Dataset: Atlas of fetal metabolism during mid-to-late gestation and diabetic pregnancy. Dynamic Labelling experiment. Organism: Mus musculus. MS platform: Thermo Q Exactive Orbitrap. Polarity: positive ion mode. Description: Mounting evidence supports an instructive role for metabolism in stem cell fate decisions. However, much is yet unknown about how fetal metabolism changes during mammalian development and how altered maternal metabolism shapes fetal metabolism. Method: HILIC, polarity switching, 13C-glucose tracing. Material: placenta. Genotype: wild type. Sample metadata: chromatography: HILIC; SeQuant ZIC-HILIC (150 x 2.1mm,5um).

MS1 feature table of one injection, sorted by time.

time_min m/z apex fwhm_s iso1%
21.79 169.072 3.1e3 39 -
21.85 233.967 1.1e5 227 -
21.85 174.001 7.1e4 243 -
21.85 212.105 6.4e4 330 -
21.85 155.990 2.8e4 115 -
21.85 274.994 2.6e4 236 -
21.85 378.900 2.2e4 293 -
21.85 180.003 1.5e4 193 -
21.85 212.111 1.5e4 354 -
21.85 163.029 1.3e4 217 -
21.85 545.998 1.2e4 203 -
21.85 450.010 8.5e3 177 -
21.85 235.964 7.4e3 193 -
21.85 316.912 6.5e3 151 -
21.85 97.040 5.6e3 184 -
21.85 810.739 5.4e3 223 -
21.85 329.955 5.4e3 197 -
21.85 275.923 4.8e3 160 -
21.85 105.074 4.7e3 399 -
21.85 373.944 3.9e3 75 -
21.85 269.004 3.9e3 78 -
21.85 493.864 3.7e3 65 -
21.85 165.091 3.7e3 78 -
21.85 172.110 3.3e3 29 -
21.90 102.013 4.9e4 300 -
21.90 257.967 3.1e4 233 -
21.90 277.957 1.2e4 184 -
21.90 221.017 9.7e3 294 -
21.90 212.075 8.8e3 65 -
21.90 78.014 8.2e3 170 -
21.90 260.943 7.1e3 134 -
21.90 360.902 6.8e3 147 -
21.90 313.941 5.1e3 223 -
21.90 367.910 4.4e3 26 -
21.90 198.016 3.7e3 33 -
21.90 213.184 3.6e3 33 -
21.96 120.024 9.9e4 307 -
21.96 311.944 5.3e4 233 -
21.96 352.920 4.5e4 296 -
21.96 256.983 3.0e4 276 -
21.96 251.978 1.6e4 184 -
21.96 453.871 1.6e4 187 -
21.96 338.907 1.3e4 177 -
21.96 346.981 9.5e3 82 -
21.96 156.974 6.4e3 160 -
21.96 162.045 5.5e3 193 -
21.96 454.855 4.9e3 164 -
21.96 225.123 4.7e3 396 -
21.96 215.016 4.4e3 82 -
21.96 141.066 4.3e3 141 -
21.96 137.025 4.1e3 36 -
21.96 340.915 3.7e3 33 -
21.96 212.139 3.4e3 49 -
21.96 313.933 3.2e3 46 -
21.96 338.918 2.8e3 23 -
22.01 88.076 8.4e4 29 -
22.01 212.086 6.9e4 252 -
22.01 351.937 5.0e4 289 -
22.01 293.934 2.0e4 187 -
22.01 179.990 1.8e4 280 -
22.01 250.994 1.8e4 174 -
22.01 554.814 1.2e4 91 -
22.01 312.944 8.8e3 167 -
22.01 234.951 7.5e3 160 -
22.01 278.941 7.1e3 187 -
22.01 572.825 6.7e3 227 -
22.01 335.944 5.3e3 190 -
22.01 317.933 4.7e3 85 -
22.01 152.070 4.6e3 105 -
22.01 99.044 4.4e3 62 -
22.01 277.094 4.2e3 33 -
22.01 313.983 3.9e3 49 -
22.01 188.025 3.6e3 46 -
22.01 232.117 3.2e3 26 -
22.01 276.933 3.2e3 23 -
22.01 84.081 3.0e3 46 -
22.07 212.084 7.1e4 296 -
22.07 256.933 1.8e4 296 -
22.07 234.967 9.8e3 230 -
22.07 174.985 7.6e3 174 -
22.07 173.017 6.1e3 141 -
22.07 410.017 5.8e3 85 -
22.07 126.055 5.3e3 118 -
22.07 264.159 5.1e3 227 -
22.07 96.045 5.1e3 253 -
22.07 223.980 4.9e3 273 -
22.07 147.113 4.1e3 78 -
22.07 259.964 3.8e3 33 -
22.07 122.003 3.3e3 29 -
22.07 159.076 3.1e3 59 -
22.12 112.076 6.7e3 52 -
22.12 418.892 5.1e3 69 -
22.12 315.928 4.8e3 170 -
22.12 322.905 4.7e3 197 -
22.12 244.945 4.7e3 328 -
22.12 393.905 4.7e3 210 -
22.12 212.121 4.0e3 52 -
22.12 498.847 3.9e3 52 -
22.12 291.170 3.0e3 20 -
22.17 198.001 5.5e4 287 -
22.17 294.930 8.4e3 164 -
22.17 156.003 7.7e3 160 -
22.17 431.890 7.0e3 88 -
22.17 290.917 6.0e3 233 -
22.17 569.955 5.9e3 213 -
22.17 353.933 5.3e3 78 -
22.17 276.920 3.8e3 26 -
22.17 152.107 3.3e3 49 -
22.17 91.095 3.2e3 42 -
22.23 95.061 8.4e4 20 -
22.23 273.960 3.5e4 286 -
22.23 145.019 2.5e4 243 -
22.23 216.953 9.8e3 150 -
22.23 195.983 8.0e3 157 -
22.23 139.029 7.6e3 115 -
22.23 274.959 4.9e3 177 -
22.23 350.051 3.5e3 62 -
22.23 87.045 3.1e3 26 -
22.28 119.040 7.3e4 124 -
22.28 300.922 1.2e4 280 -
22.28 178.969 8.7e3 203 -
22.28 687.924 4.8e3 101 -
22.28 93.070 3.7e3 111 -
22.28 168.065 3.2e3 33 -
22.28 377.933 3.1e3 29 -
22.34 220.182 5.0e3 429 -
22.34 171.101 4.1e3 29 -
22.34 774.776 3.8e3 26 -
22.34 227.139 3.6e3 23 -
22.34 200.938 3.6e3 42 -
22.34 156.990 3.5e3 49 -
22.34 171.120 3.4e3 33 -
22.39 199.980 1.1e4 217 -
22.39 275.943 9.5e3 276 -
22.39 212.115 8.1e3 236 -
22.39 276.941 7.4e3 236 -
22.39 154.053 6.9e3 124 -
22.39 354.918 5.9e3 39 -
22.39 322.879 4.5e3 29 -
22.39 199.000 3.9e3 82 -
22.39 299.956 3.8e3 36 -
22.39 197.117 3.4e3 39 -
22.39 120.081 3.2e3 39 -
22.45 136.021 4.2e4 480 -
22.45 156.987 1.4e4 160 -
22.45 462.145 6.4e3 379 -
22.45 538.838 6.3e3 263 -
22.45 240.943 5.1e3 307 -
22.45 372.033 4.5e3 111 -
22.45 151.075 3.8e3 43 -
22.45 445.119 3.7e3 46 -
22.45 229.143 3.3e3 33 -
22.50 88.076 7.8e4 13 -
22.50 378.887 2.7e3 23 -
22.56 196.967 3.5e4 320 -
22.56 121.019 1.9e4 177 -
22.56 196.080 1.2e4 289 -
22.56 132.102 5.0e3 138 -
22.61 96.024 1.1e4 223 -
22.61 212.117 5.4e3 46 -
22.61 228.006 4.8e3 23 -
22.61 175.000 4.5e3 147 -
22.61 300.909 4.2e3 59 -
22.61 108.045 3.5e3 95 -
22.61 283.174 2.9e3 36 -
22.66 294.056 4.4e3 36 -
22.66 89.071 4.2e3 78 -
22.66 195.084 2.4e3 26 -
22.72 284.920 4.4e3 26 -
22.72 340.915 3.6e3 23 -
22.72 379.873 3.2e3 20 -
22.72 422.838 2.6e3 29 -
22.77 567.979 3.9e3 16 -
22.77 124.097 3.8e3 75 -
22.77 163.039 3.6e3 46 -
22.83 280.121 1.2e4 26 -
22.83 79.020 9.4e3 39 -
22.83 353.933 4.1e3 16 -
22.94 234.917 2.8e4 39 -
22.94 168.946 2.3e4 46 -
22.94 252.025 1.4e4 26 -
22.94 274.910 1.3e4 26 -
22.99 152.047 4.0e4 68 -
22.99 406.221 3.1e4 13 -
22.99 370.233 2.9e4 16 -
22.99 421.173 2.4e4 22 -
22.99 318.938 1.7e4 23 -
22.99 335.157 1.4e4 23 -
22.99 144.993 1.3e4 340 -
22.99 285.180 9.4e3 16 -
23.04 314.305 1.1e5 13 -
23.04 294.206 1.1e5 13 17
23.04 400.243 1.1e5 16 22
23.04 318.299 1.0e5 13 -
23.04 222.148 1.0e5 13 -
23.04 212.164 9.8e4 13 -
23.04 286.273 9.6e4 13 -
23.04 193.159 8.8e4 16 -
23.04 211.169 8.3e4 16 -
23.04 193.133 7.9e4 29 11
23.04 279.159 7.8e4 13 -
23.04 278.211 7.8e4 10 -
23.04 203.107 7.1e4 13 -
23.04 166.086 6.6e4 16 -
23.04 283.165 6.5e4 16 -
23.04 319.284 5.8e4 13 -
23.04 258.242 5.8e4 13 -
23.04 175.148 5.4e4 16 -
23.04 177.127 5.3e4 13 -
23.04 200.164 5.2e4 16 -
23.04 340.320 5.2e4 13 -
23.04 259.169 5.1e4 13 -
23.04 296.258 5.0e4 10 -
23.04 199.144 5.0e4 13 -
23.04 137.096 4.9e4 16 -
23.04 233.189 4.6e4 13 -
23.04 214.180 4.6e4 16 -
23.04 217.158 4.4e4 13 -
23.04 119.086 4.2e4 19 -
23.04 199.169 4.2e4 16 -
23.04 153.091 4.2e4 16 -
23.04 250.178 4.1e4 13 -
23.04 298.273 3.8e4 16 -
23.04 177.054 3.7e4 13 -
23.04 335.196 3.7e4 16 -
23.04 135.080 3.7e4 16 -
23.04 163.075 3.7e4 13 -
23.04 243.149 3.6e4 13 -
23.04 415.210 3.3e4 13 -
23.04 107.071 3.2e4 19 -
23.04 297.159 3.2e4 13 -
23.04 315.252 3.1e4 10 -
23.04 308.185 2.9e4 13 -
23.04 111.117 2.9e4 16 -
23.04 125.096 2.9e4 16 -
23.04 195.138 2.9e4 13 -
23.04 107.086 2.7e4 16 -
23.04 248.200 2.6e4 13 -
23.04 190.050 2.6e4 16 -
23.04 262.237 2.6e4 13 -
23.04 195.174 2.6e4 13 -
23.04 254.175 2.4e4 13 -
23.04 151.096 2.3e4 16 -
23.04 313.190 2.3e4 13 -
23.04 121.101 2.2e4 16 -
23.04 261.159 2.2e4 16 -
23.04 123.117 2.1e4 22 -
23.04 235.180 2.1e4 13 -
23.04 327.007 2.0e4 13 -
23.04 329.004 2.0e4 13 -
23.04 135.117 2.0e4 16 -
23.04 111.081 2.0e4 22 -
23.04 141.091 1.9e4 22 -
23.04 229.180 1.8e4 10 -
23.04 186.149 1.8e4 16 -
23.04 127.112 1.8e4 26 -
23.04 304.899 1.8e4 26 -
23.04 183.138 1.8e4 16 -
23.04 227.200 1.8e4 16 -
23.04 258.206 1.7e4 13 -
23.04 112.107 1.7e4 26 -
23.04 81.070 1.7e4 19 -
23.04 336.180 1.6e4 13 -
23.04 342.217 1.6e4 13 -
23.04 291.170 1.6e4 16 -
23.04 133.101 1.6e4 19 -
23.04 139.112 1.5e4 19 -
23.04 147.117 1.5e4 16 -
23.04 158.117 1.5e4 26 -
23.04 209.154 1.5e4 23 -
23.04 299.258 1.5e4 10 -
23.04 277.179 1.5e4 19 -
23.04 249.185 1.5e4 16 -
23.04 238.144 1.5e4 13 -
23.04 244.133 1.3e4 19 -
23.04 253.216 1.3e4 13 -
23.04 375.188 1.3e4 23 -
23.04 151.112 1.3e4 22 -
23.04 382.876 1.2e4 32 -
23.04 105.070 1.2e4 26 -
23.04 115.076 1.2e4 26 -
23.04 181.122 1.1e4 19 -
23.04 153.127 1.1e4 19 -
23.04 169.122 1.1e4 19 -
23.04 241.216 1.0e4 19 -
23.04 137.132 9.9e3 32 -
23.04 198.149 9.6e3 26 -
23.04 213.185 9.4e3 26 -
23.04 93.070 9.3e3 19 -
23.04 240.170 9.3e3 26 -
23.04 227.102 9.3e3 26 -
23.04 223.169 9.2e3 13 -
23.04 184.133 9.1e3 19 -
23.04 171.102 9.0e3 29 -
23.04 278.903 8.8e3 29 -
23.04 83.086 8.7e3 19 -
23.04 215.164 8.6e3 94 -
23.04 167.143 8.5e3 16 -
23.04 322.909 8.4e3 36 -
23.04 235.169 8.0e3 32 -
23.04 185.153 7.5e3 26 -
23.04 185.117 6.8e3 26 -
23.10 282.278 1.1e5 16 19
23.10 280.263 1.0e5 13 -
23.10 237.196 9.6e4 16 19
23.10 238.180 8.9e4 13 -
23.10 158.154 8.6e4 19 -
23.10 91.055 7.9e4 13 -
23.10 196.169 6.0e4 13 -
23.10 117.070 5.8e4 16 -
23.10 228.232 5.7e4 13 -
23.10 291.242 5.1e4 13 -
23.10 197.128 5.0e4 13 -
23.10 254.247 4.8e4 13 -
23.10 170.117 4.6e4 16 -
23.10 272.258 4.2e4 13 -
23.10 168.138 4.0e4 16 -
23.10 336.325 3.6e4 10 -
23.10 198.185 3.5e4 13 -
23.10 194.154 3.3e4 13 -
23.10 154.122 3.1e4 19 -
23.10 224.200 3.1e4 10 -
23.10 186.185 3.1e4 16 -
23.10 142.123 3.1e4 16 -
23.10 226.180 3.1e4 16 -
23.10 209.165 2.8e4 13 -
23.10 156.138 2.6e4 19 -
23.10 197.153 2.5e4 16 -
23.10 208.169 2.5e4 10 -
23.10 278.247 2.4e4 13 -
23.10 256.227 2.4e4 13 -
23.10 234.148 2.1e4 13 -
23.10 327.077 2.0e4 16 -
23.10 188.128 1.9e4 19 -
23.10 178.122 1.9e4 22 -
23.10 147.080 1.9e4 26 -
23.10 184.169 1.9e4 10 -
23.10 212.201 1.8e4 10 -
23.10 275.175 1.8e4 13 -
23.10 219.174 1.8e4 32 -
23.10 182.117 1.7e4 19 -
23.10 152.107 1.6e4 13 -
23.10 98.060 1.6e4 16 -
23.10 213.159 1.4e4 19 -
23.10 236.164 1.4e4 19 -
23.10 170.154 1.3e4 23 -
23.10 156.102 1.1e4 32 -
23.10 222.076 9.9e3 19 -
23.10 191.179 9.8e3 16 -
23.10 280.983 9.3e3 285 -
23.10 126.055 8.9e3 39 -
23.10 179.143 8.4e3 13 -
23.10 168.102 6.9e3 23 -
23.10 137.071 6.9e3 52 -
23.10 438.883 6.6e3 39 -
23.15 95.086 8.8e4 49 -
23.15 247.180 8.2e4 13 -
23.15 210.185 7.4e4 16 -
23.15 200.201 6.1e4 13 -
23.15 194.118 5.9e4 26 -
23.15 172.169 5.7e4 16 -
23.15 125.071 3.7e4 16 -
23.15 249.196 3.5e4 13 -
23.15 112.108 3.3e4 29 -
23.15 222.185 3.2e4 13 -
23.15 280.169 2.9e4 16 -
23.15 284.294 2.5e4 10 -
23.15 144.138 2.3e4 16 -
23.15 180.102 2.2e4 26 -
23.15 142.159 1.8e4 16 -
23.15 166.122 1.8e4 16 -
23.15 225.196 1.8e4 19 -
23.15 227.211 1.8e4 19 -
23.15 169.133 1.8e4 23 -
23.15 151.086 1.4e4 19 -
23.15 112.076 1.1e4 219 -
23.15 165.102 1.1e4 13 -
23.15 138.091 9.3e3 22 -
23.15 155.118 9.3e3 23 -
23.21 122.096 6.6e4 16 -
23.21 90.092 5.1e4 161 -
23.21 113.109 1.7e4 20 -
23.21 103.956 1.6e4 29 -
23.21 396.915 1.5e4 79 -
23.21 112.051 9.3e3 62 -
23.21 136.112 8.3e3 36 -
23.26 125.107 6.5e4 23 -
23.26 181.170 3.0e4 16 -
23.26 195.185 1.5e4 13 -
23.26 167.154 1.5e4 13 -
23.26 123.964 1.2e4 33 -
23.26 285.289 1.1e4 26 -
23.31 246.242 1.0e5 16 15
23.31 112.087 9.0e4 62 7
23.31 274.273 5.3e4 13 -
23.31 313.320 2.6e4 23 24
23.31 369.383 2.0e4 23 27
23.31 341.352 2.0e4 26 -
23.31 198.091 1.8e4 13 -
23.31 205.133 1.4e4 16 -
